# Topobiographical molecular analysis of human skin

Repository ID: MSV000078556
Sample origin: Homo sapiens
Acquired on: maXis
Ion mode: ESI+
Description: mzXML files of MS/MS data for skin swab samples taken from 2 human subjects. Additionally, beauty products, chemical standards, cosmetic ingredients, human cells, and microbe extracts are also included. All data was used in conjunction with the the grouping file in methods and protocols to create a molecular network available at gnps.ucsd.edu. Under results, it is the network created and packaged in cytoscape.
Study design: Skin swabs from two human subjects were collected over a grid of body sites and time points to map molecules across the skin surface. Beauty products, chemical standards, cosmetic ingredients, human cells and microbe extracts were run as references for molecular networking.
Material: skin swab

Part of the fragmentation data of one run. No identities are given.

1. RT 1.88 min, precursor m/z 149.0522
strong (>30%): 115.075 105.033
medium (5-30%): 147.090 131.999 121.026 108.982 103.052 98.952

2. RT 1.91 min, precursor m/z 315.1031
strong (>30%): 149.058 105.032
medium (5-30%): 313.156 276.092 253.120 215.136 182.046 177.089 175.054 167.109 150.062 115.073 106.035 104.972

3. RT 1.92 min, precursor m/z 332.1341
strong (>30%): 149.058
medium (5-30%): 293.102 150.062 105.032
weak (<5%): 145.021 121.063

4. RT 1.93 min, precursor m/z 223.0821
strong (>30%): 221.077 208.066 207.135 207.100 205.078 182.954 163.046 149.120 143.994 127.004 106.038 105.068 105.032 103.074

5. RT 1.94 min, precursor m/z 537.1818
strong (>30%): 337.102
medium (5-30%): 365.134 355.054 339.112 338.107 335.203 304.151 269.287 225.105 223.091 222.109 199.099 176.890 155.000

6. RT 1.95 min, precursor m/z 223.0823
strong (>30%): 221.078 208.100 207.133 207.096 205.082 189.127 163.077 151.064 141.046 134.095 125.093 117.001 97.972 97.100

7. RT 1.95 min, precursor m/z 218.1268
strong (>30%): 183.100
medium (5-30%): 216.062 197.018 185.112 184.102 167.108 165.087 160.984 160.089 148.013 141.088 135.110 123.080 105.034

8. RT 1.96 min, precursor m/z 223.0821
strong (>30%): 212.057 206.083 205.084 199.056 189.085 184.971 183.099 179.107 175.044 167.102 159.966 149.045 123.077 123.043

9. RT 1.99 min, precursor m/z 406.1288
strong (>30%): 304.088 303.085 151.037
medium (5-30%): 364.045 305.088 239.012 197.009 193.050 152.043 139.039 123.042 106.065 104.068 95.052

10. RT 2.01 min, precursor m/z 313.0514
strong (>30%): 149.058 105.031
medium (5-30%): 311.251 266.991 191.110 165.058 154.062 150.984 150.062 145.048 140.044 123.113 111.073 106.044

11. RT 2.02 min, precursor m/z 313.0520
strong (>30%): 149.058
medium (5-30%): 311.044 260.248 177.090 150.064 142.042 105.032
weak (<5%): 275.063 255.047 191.085 180.082 139.039

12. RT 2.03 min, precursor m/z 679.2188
strong (>30%): 365.134 337.103
medium (5-30%): 366.136 338.110

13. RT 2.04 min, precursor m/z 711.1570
strong (>30%): 579.143 366.138 365.133 291.083 289.070
medium (5-30%): 427.093 409.088 290.073 247.058 245.046 243.066 238.115 139.036 127.035

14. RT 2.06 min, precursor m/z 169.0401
strong (>30%): 141.053
medium (5-30%): 167.105 151.038 142.056 137.021 126.030 125.094 125.057 123.041 111.041 111.004 109.065 109.027 93.033

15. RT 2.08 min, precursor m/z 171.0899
strong (>30%): 169.048 142.056 141.053 109.027
medium (5-30%): 142.027 137.102 127.110 126.034 121.050 118.070 111.042 111.006 110.024 95.044

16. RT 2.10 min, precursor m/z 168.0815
strong (>30%): 149.116 117.088
medium (5-30%): 150.120 131.104 121.048 111.008
weak (<5%): 131.053 109.063

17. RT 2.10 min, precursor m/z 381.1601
strong (>30%): 233.066
medium (5-30%): 379.138 335.172 252.089 251.076 235.091 235.064 234.067 223.087 217.060 205.071 203.075 187.067 171.098

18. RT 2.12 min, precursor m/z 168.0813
strong (>30%): 149.116
medium (5-30%): 150.119 141.065 132.113 132.059 131.105 126.064 123.047 118.091 117.088 112.046 103.038 94.037
weak (<5%): 148.080

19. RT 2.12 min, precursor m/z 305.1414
strong (>30%): 137.058
medium (5-30%): 286.287 273.108 267.096 241.084 200.063 155.122 155.030 152.061 138.062 122.037 121.064 107.050 94.041

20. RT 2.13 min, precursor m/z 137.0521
strong (>30%): 130.053 121.977 121.049 112.045
medium (5-30%): 129.017 125.035 122.036 115.003 111.082 96.992 94.043

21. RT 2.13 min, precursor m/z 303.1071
strong (>30%): 137.058 122.035
medium (5-30%): 285.275 273.116 272.103 241.081 237.052 197.063 168.092 159.082 152.059 138.060 123.040 94.038

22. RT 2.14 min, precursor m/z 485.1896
strong (>30%): 337.103
medium (5-30%): 391.071 346.049 339.136 338.105 322.106 315.129 302.074 225.112 211.079 209.040 172.099 171.095 137.056

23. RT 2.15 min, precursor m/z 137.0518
strong (>30%): 135.052 129.019 124.048 123.038 122.035 121.049 112.046 111.041 94.039
medium (5-30%): 133.020 111.076

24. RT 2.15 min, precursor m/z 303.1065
strong (>30%): 137.058
medium (5-30%): 273.113 213.089 138.060 122.034 94.038
weak (<5%): 257.057 241.080

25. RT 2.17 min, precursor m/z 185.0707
strong (>30%): 154.059 153.053
medium (5-30%): 170.055 141.959 125.058 111.041 110.034 95.011
weak (<5%): 169.051 155.108 140.046 127.035 123.042 97.966

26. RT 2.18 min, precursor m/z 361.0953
strong (>30%): 163.074
medium (5-30%): 325.084 319.058 314.028 270.175 208.099 182.048 181.048 177.088 164.077 113.056 106.035 105.032 96.080

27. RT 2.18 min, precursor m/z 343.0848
strong (>30%): 163.074 105.032
medium (5-30%): 185.079 181.046 171.095 164.076 106.035
weak (<5%): 268.068 259.057 205.122 198.119 125.053 123.043 91.059

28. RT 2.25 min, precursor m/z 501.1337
strong (>30%): 498.145
medium (5-30%): 499.148 498.650 491.132 351.093 317.083 227.085 185.079 178.066 168.078 154.060 152.990 125.058 98.974

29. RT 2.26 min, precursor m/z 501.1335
strong (>30%): 468.143 433.120 397.129 347.145 337.103 318.079 299.140 283.110 257.076 223.082 205.117 203.140 185.082 153.055

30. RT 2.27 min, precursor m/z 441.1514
strong (>30%): 413.184 344.095 311.051 268.082 267.086 227.082 225.124 203.176 202.056 197.040 185.038 133.982 123.042 105.034

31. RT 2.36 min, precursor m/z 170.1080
strong (>30%): 152.105
medium (5-30%): 153.108 128.103 122.050 112.073 99.047
weak (<5%): 143.053 130.046 124.107 123.038 105.066

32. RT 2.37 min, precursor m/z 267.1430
strong (>30%): 265.137 254.193 249.107 219.065 209.120 194.121 173.095 171.114 166.091 127.073 125.057 121.098 113.060 109.100

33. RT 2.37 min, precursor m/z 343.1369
strong (>30%): 163.073 105.032
medium (5-30%): 164.075 149.001 106.033
weak (<5%): 327.113 327.076 299.110 207.138 156.102 149.062 132.102 112.073 92.056

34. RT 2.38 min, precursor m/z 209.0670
strong (>30%): 207.096 188.063 180.077 162.988 152.033 149.096 149.056 147.077 133.980 133.100 125.057 113.960 105.033 103.062

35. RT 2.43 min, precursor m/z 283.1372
strong (>30%): 281.134 281.093 265.139
medium (5-30%): 262.095 249.111 231.063 210.121 210.081 209.117 205.195 167.174 139.102 121.030 103.082

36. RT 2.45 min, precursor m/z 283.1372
strong (>30%): 281.136 265.141 251.085 227.071
medium (5-30%): 281.102 260.085 243.083 229.120 223.133 218.063 209.065 158.995 147.109 119.084

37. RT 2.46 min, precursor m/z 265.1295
strong (>30%): 249.111 247.130 211.111 193.084 175.073 105.068
medium (5-30%): 231.129 229.121 201.125 159.078 142.074 117.070 115.050 111.042

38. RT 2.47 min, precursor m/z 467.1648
strong (>30%): 465.299 464.678 326.107 283.152 271.051 227.091 223.091 208.106 199.113 183.064 181.046 143.086 130.024 122.080

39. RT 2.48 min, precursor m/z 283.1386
strong (>30%): 281.133 265.144
medium (5-30%): 261.035 251.083 227.072 217.122 199.094 189.091 153.126 130.076 127.073 121.019 119.085 117.067

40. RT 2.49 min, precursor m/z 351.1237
strong (>30%): 349.201 349.113 335.185 326.093 300.149 257.108 254.111 251.071 250.070 227.061 217.092 207.138 195.100 193.060

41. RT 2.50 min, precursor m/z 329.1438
strong (>30%): 149.058 107.049
medium (5-30%): 233.111 233.075 215.103 195.044 185.060 173.056 149.095 145.061 144.053 141.072 131.049 105.032

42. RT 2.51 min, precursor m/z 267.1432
strong (>30%): 265.140 265.103 209.119 123.117
medium (5-30%): 247.089 245.158 227.055 219.138 203.111 193.098 193.061 186.095 174.085 147.063

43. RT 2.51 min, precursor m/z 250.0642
strong (>30%): 248.175 215.124 205.049 194.045 193.058 189.125 184.054 176.030 170.999 163.005 133.026 131.000 113.060 105.030

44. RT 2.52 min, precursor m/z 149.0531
strong (>30%): 105.033
medium (5-30%): 145.103 139.048 131.048 121.066 109.065 108.049 107.044 106.034 91.053

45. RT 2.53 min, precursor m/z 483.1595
strong (>30%): 480.158 406.142 337.098 315.117 309.114 285.114 282.035 281.138 223.050 222.077 217.086 137.059 135.043
medium (5-30%): 376.142

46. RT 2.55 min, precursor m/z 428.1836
strong (>30%): 410.197 184.070 104.104
medium (5-30%): 426.217 268.195 241.048 239.046 217.092 185.078 173.019 149.098 143.015 137.060 124.998

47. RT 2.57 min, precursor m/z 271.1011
strong (>30%): 269.169 269.130 255.106 252.241 249.096 235.130 226.995 225.111 211.071 193.136 191.107 179.066 151.113 101.039

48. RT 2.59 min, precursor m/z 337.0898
strong (>30%): 335.250 295.127 279.110 270.956 261.137 249.100 239.074 220.078 213.219 210.127 201.954 157.090 123.077 121.098

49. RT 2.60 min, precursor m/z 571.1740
strong (>30%): 181.047
medium (5-30%): 416.127 365.134 345.114 343.099 337.111 325.091 319.110 309.125 199.061 182.051 167.066 153.052 140.045

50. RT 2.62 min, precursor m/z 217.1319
strong (>30%): 207.086 197.048 197.012 181.083 177.040 155.106 151.047 135.047 130.999 126.096 125.094 124.116 107.084 105.029

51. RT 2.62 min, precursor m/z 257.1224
strong (>30%): 255.118 241.145 225.148 184.044 181.048 172.969 169.126 161.100 140.075 129.092 127.006 125.099 111.078 107.084

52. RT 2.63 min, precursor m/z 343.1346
strong (>30%): 163.073 105.031
medium (5-30%): 341.153 309.108 225.087 212.078 211.073 185.161 164.077
weak (<5%): 237.109 223.133 167.097 165.072 153.079

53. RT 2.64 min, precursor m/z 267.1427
strong (>30%): 265.138 249.110 207.096
medium (5-30%): 250.113 249.143 221.113 207.130 205.086 189.090 173.058 146.072 128.058 105.070 105.034

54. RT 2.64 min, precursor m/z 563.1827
strong (>30%): 510.000 483.653 482.195 456.172 417.162 399.140 365.139 337.101 267.149 265.139 249.108 219.062 107.928 105.035

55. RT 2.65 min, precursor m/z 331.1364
strong (>30%): 149.057 105.032
medium (5-30%): 320.104 313.138 287.128 267.128 255.099 253.034 219.095 216.059 167.068 163.074 158.995 150.059

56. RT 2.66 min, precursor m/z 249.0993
strong (>30%): 231.098 221.112 204.075 189.089 187.073 159.077 157.063 145.063 129.069 128.060 116.061 115.053
medium (5-30%): 141.067 102.046

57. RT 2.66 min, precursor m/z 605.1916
strong (>30%): 602.203 365.132
medium (5-30%): 602.706 409.124 337.099 336.030 295.146 293.134 267.155 265.135 261.103 204.079 171.081 132.104

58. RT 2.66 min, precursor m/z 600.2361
strong (>30%): 267.121 249.110
medium (5-30%): 521.178 366.144 283.155 268.124 251.122 250.112 233.117 231.100 219.104 189.088 187.072 159.079

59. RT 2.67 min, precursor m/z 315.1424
strong (>30%): 279.136 211.069 149.058 105.032
medium (5-30%): 313.159 297.138 295.131 280.137 267.115 237.090 199.072 183.077 177.087 150.059

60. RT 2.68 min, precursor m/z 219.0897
strong (>30%): 201.110 111.042
medium (5-30%): 217.106 190.089 189.091 183.098 131.086 131.048 130.059 129.053 128.059 117.057 115.057 101.058

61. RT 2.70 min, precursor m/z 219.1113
strong (>30%): 201.111 129.052 111.043 101.058
medium (5-30%): 202.113 189.087 183.100 130.056
weak (<5%): 165.088

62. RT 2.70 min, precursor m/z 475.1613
strong (>30%): 390.120 364.085 291.049 275.080 263.080 257.066 203.020 185.006 177.043 167.001 147.033 141.020 139.003 123.009

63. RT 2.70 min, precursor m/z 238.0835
strong (>30%): 219.121 201.111
medium (5-30%): 220.124 203.110 203.020 202.116 202.063 189.109 183.100 163.075 129.053 111.042 105.028 101.059

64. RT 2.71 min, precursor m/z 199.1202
strong (>30%): 172.129 165.091 129.053 111.044 101.059
medium (5-30%): 188.069 182.089 179.107 163.074 158.957 152.077 152.057 142.068 140.045

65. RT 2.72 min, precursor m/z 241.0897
strong (>30%): 239.123 223.165 207.134 189.123 184.104 176.113 168.106 141.091 133.100 107.083 107.046 106.036 105.068 95.054

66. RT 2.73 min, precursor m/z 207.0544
strong (>30%): 175.037 147.043
medium (5-30%): 192.040 176.041 119.048 105.031
weak (<5%): 149.022 121.025

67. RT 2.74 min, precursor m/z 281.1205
strong (>30%): 279.145 265.138 251.074 238.210 225.100 217.121 207.065 175.038 165.088 165.050 163.148 130.076 123.038 95.083

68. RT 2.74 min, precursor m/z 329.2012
strong (>30%): 327.212 149.057 105.033
medium (5-30%): 327.141 311.206 291.155 272.067 265.085 237.089 207.062 175.115 171.034 157.115 122.039

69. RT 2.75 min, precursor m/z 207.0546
strong (>30%): 175.037 147.042 119.048
medium (5-30%): 192.040 179.068 176.040 148.046
weak (<5%): 193.042 157.037

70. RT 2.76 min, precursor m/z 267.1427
strong (>30%): 265.139 265.100 207.065
medium (5-30%): 249.175 233.141 233.118 225.086 223.091 221.088 207.131 197.010 175.041 166.058 109.098

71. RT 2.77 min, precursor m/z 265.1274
strong (>30%): 263.127 235.130 230.067 197.010 191.126 183.093 170.117 167.104 167.068 138.075 131.090 123.115 107.050 104.061

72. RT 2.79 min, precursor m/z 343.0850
strong (>30%): 181.048 163.073
medium (5-30%): 325.090 199.058 182.052 105.032
weak (<5%): 164.077 153.053 140.045

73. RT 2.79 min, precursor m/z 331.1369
strong (>30%): 149.057
medium (5-30%): 313.140 288.127 287.124 285.112 255.097 253.118 189.087 182.072 151.074 150.062 137.057 125.057 105.031

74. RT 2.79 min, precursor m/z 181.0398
strong (>30%): 171.061 165.088 153.054 138.031 125.058 123.076 123.006 91.053
medium (5-30%): 167.082 161.062 155.068 128.029 113.056 111.966

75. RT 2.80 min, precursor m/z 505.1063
strong (>30%): 502.123 418.112 303.132 255.008 182.047 181.047 177.159 163.076 153.057
medium (5-30%): 344.172 337.102 293.204 237.005 208.096

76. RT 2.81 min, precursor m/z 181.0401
strong (>30%): 179.068 171.064 171.045 159.065 155.004 141.959 139.074 135.038 125.062 123.006 108.010 107.070 105.035 95.012

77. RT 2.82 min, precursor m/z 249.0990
strong (>30%): 247.095 233.123 219.100 212.136 191.033 189.091 187.076 173.061 159.080 153.069 141.069 129.065 117.069 106.073

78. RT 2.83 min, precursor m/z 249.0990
strong (>30%): 234.083 233.118 233.080 231.098 217.047 191.067 187.072 158.068 145.062 142.071 130.078 129.066 128.061 115.052

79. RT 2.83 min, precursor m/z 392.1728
strong (>30%): 260.148
medium (5-30%): 309.087 287.085 261.151 251.045 243.141 189.060 188.056 177.089 172.060 160.059
weak (<5%): 279.080 275.125 221.130

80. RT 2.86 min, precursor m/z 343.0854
strong (>30%): 181.047 163.074 105.032
medium (5-30%): 341.265 327.083 326.092 325.086 251.080 199.060 183.051 164.077 155.068 140.046 106.037

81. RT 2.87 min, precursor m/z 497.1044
strong (>30%): 181.048
medium (5-30%): 343.099 337.101 325.086 267.150 199.057 185.112 182.052 153.053 140.046
weak (<5%): 338.106 326.093 154.055 110.034

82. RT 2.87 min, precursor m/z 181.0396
strong (>30%): 163.130 154.072 107.068
medium (5-30%): 175.059 164.135 163.024 153.046 145.016 139.079 128.059 126.041 119.052 101.095 97.060

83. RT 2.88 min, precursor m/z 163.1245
strong (>30%): 107.069
medium (5-30%): 108.073 105.031 102.098 101.095 89.057
weak (<5%): 145.110 106.038

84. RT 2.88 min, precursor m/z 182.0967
strong (>30%): 163.131
medium (5-30%): 164.133 154.072 107.069
weak (<5%): 175.062

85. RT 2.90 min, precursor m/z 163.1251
strong (>30%): 107.069
medium (5-30%): 108.071 105.033 102.098 101.094 89.061

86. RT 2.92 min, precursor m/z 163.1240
strong (>30%): 107.068 105.031
medium (5-30%): 161.097 151.064 146.121 139.978 130.042 124.048 120.050 118.044 108.071 101.095 100.990 89.055

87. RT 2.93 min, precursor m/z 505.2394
strong (>30%): 211.167
medium (5-30%): 373.220 267.157 212.168 194.161 193.156 175.146 137.094 135.116 133.099 119.082 109.100

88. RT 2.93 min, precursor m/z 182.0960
strong (>30%): 163.131
medium (5-30%): 164.134 107.068
weak (<5%): 154.073 149.047

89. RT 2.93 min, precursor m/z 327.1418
strong (>30%): 163.131 107.068
medium (5-30%): 325.197 301.132 285.272 283.123 247.111 242.928 223.088 214.097 183.074 180.069 164.133 108.077

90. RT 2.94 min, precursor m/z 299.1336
strong (>30%): 147.064 135.079 129.052 111.042 107.083
medium (5-30%): 177.089 165.074 145.098 136.081 130.055 105.071 103.038 99.043 91.053

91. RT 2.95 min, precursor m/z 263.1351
strong (>30%): 245.136 227.127 189.110 171.100 125.095
medium (5-30%): 235.059 228.128 227.161 209.153 182.106 143.107 136.082 109.098 97.099
